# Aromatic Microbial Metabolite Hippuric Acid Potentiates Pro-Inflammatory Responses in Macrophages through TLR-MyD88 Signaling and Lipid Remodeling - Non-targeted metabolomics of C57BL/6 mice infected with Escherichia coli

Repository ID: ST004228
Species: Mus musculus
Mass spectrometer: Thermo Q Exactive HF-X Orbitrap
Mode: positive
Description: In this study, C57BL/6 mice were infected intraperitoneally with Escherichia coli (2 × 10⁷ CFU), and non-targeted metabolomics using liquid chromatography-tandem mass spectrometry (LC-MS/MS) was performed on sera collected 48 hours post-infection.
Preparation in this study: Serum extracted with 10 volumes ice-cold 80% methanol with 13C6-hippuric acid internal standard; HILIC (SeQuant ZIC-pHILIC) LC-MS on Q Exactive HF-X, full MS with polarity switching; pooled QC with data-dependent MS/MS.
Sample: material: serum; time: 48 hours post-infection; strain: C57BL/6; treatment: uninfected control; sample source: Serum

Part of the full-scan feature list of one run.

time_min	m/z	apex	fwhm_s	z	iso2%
10.93	714.2345	3.0e5	14	-	-
10.93	625.0397	2.6e5	15	-	-
10.95	307.0839	6.5e6	10	2	-
10.95	613.1607	3.2e6	8	1	7
10.95	669.0805	1.9e6	8	1	50
10.95	308.0817	5.0e5	10	-	-
10.95	682.0889	4.6e5	14	-	-
10.95	187.0008	3.2e5	8	-	-
10.95	600.1993	2.8e5	11	-	-
10.97	194.0851	6.2e6	11	-	-
10.97	276.1561	3.5e6	7	1	-
10.97	74.0967	1.6e6	180	-	-
10.97	335.0438	7.3e5	9	-	-
10.97	315.1590	4.2e5	10	-	-
10.99	304.1622	5.0e6	8	1	-
10.99	681.9521	7.1e5	7	-	-
10.99	652.4334	6.9e5	6	-	-
10.99	652.3464	6.3e5	19	-	-
11.01	714.2825	5.1e5	15	-	-
11.01	320.1096	4.2e5	9	-	-
11.01	714.4732	3.8e5	35	-	-
11.01	600.1575	2.7e5	15	-	-
11.03	152.5849	5.7e5	8	-	-
11.05	278.5732	6.7e5	9	2	-
11.05	625.3310	4.0e5	12	-	-
11.07	314.9446	4.1e5	19	-	-
11.08	257.9783	5.8e5	44	-	-
11.08	370.0987	5.4e5	8	-	-
11.08	192.0509	5.0e5	8	-	-
11.08	315.9425	4.1e5	54	-	-
11.08	651.4307	3.2e5	11	-	-
11.10	681.8138	4.9e5	8	-	-
11.10	212.1005	4.5e5	25	-	-
11.10	625.2067	4.2e5	10	-	-
11.10	749.8460	3.6e5	8	-	-
11.12	280.9943	3.2e6	54	1	14
11.12	652.5194	5.3e5	6	-	-
11.12	749.9469	3.9e5	19	-	-
11.14	199.9878	1.2e6	57	-	-
11.14	176.9671	9.3e5	21	-	-
11.14	415.9320	4.7e5	28	-	-
11.14	176.9527	3.2e5	36	-	-
11.14	228.1963	3.0e5	391	-	-
11.14	352.9231	2.5e5	9	-	-
11.16	217.9984	5.6e6	70	-	-
11.16	59.0608	5.3e6	15	-	-
11.16	714.3297	7.9e5	11	-	-
11.16	624.9978	2.8e5	17	-	-
11.18	681.7236	4.9e5	17	-	-
11.20	714.5199	6.3e5	11	-	-
11.20	625.2913	3.7e5	9	-	-
11.22	331.0077	2.8e6	11	-	-
11.22	178.9760	1.3e6	53	-	-
11.22	333.0032	1.1e6	11	-	-
11.22	408.8556	7.4e5	15	-	-
11.22	652.5637	6.7e5	11	-	-
11.22	332.0056	5.1e5	9	-	-
11.22	465.9455	4.4e5	11	-	-
11.22	58.0651	4.0e5	21	-	-
11.22	168.9902	3.9e5	8	-	-
11.22	206.1525	3.7e5	11	-	-
11.22	157.9890	3.3e5	34	-	-
11.22	194.9824	2.5e5	9	-	-
11.23	289.9811	4.7e6	10	1	34
11.23	129.0186	3.5e6	10	1	-
11.23	139.0030	2.4e6	10	-	-
11.23	158.9611	2.2e6	26	-	-
11.23	147.0292	1.7e6	11	-	-
11.23	98.9845	1.2e6	51	-	-
11.23	424.9188	1.1e6	9	-	-
11.23	584.8202	1.0e6	12	1	45
11.23	290.9789	8.3e5	13	-	-
11.23	297.0574	7.5e5	10	-	-
11.23	369.9625	7.0e5	29	-	-
11.23	175.0243	6.3e5	11	-	-
11.23	265.9811	5.5e5	12	-	-
11.23	188.1161	5.4e5	8	-	-
11.23	157.0136	5.3e5	11	-	-
11.23	728.8099	5.1e5	4	-	-
11.23	449.8825	5.1e5	7	-	-
11.23	113.1593	4.6e5	17	-	-
11.23	426.9143	3.4e5	9	-	-
11.23	389.9441	3.3e5	6	-	-
11.23	115.9644	3.1e5	19	-	-
11.23	194.9954	3.0e5	16	-	-
11.23	88.2326	3.0e5	79	-	-
11.23	308.9924	2.8e5	4	-	-
11.25	114.1672	5.9e6	6	-	-
11.25	135.1020	5.5e6	80	-	-
11.25	307.0077	1.2e6	12	-	-
11.25	193.0349	1.2e6	15	-	-
11.25	111.0080	1.1e6	9	-	-
11.25	256.0307	7.8e5	10	-	-
11.25	681.8608	7.2e5	8	-	-
11.25	215.0167	6.8e5	22	-	-
11.25	387.9487	6.6e5	8	-	-
11.25	337.9351	4.2e5	8	-	-
11.25	245.9913	3.9e5	10	-	-
11.25	52.5146	3.6e5	12	-	-
11.25	52.5150	2.7e5	13	-	-
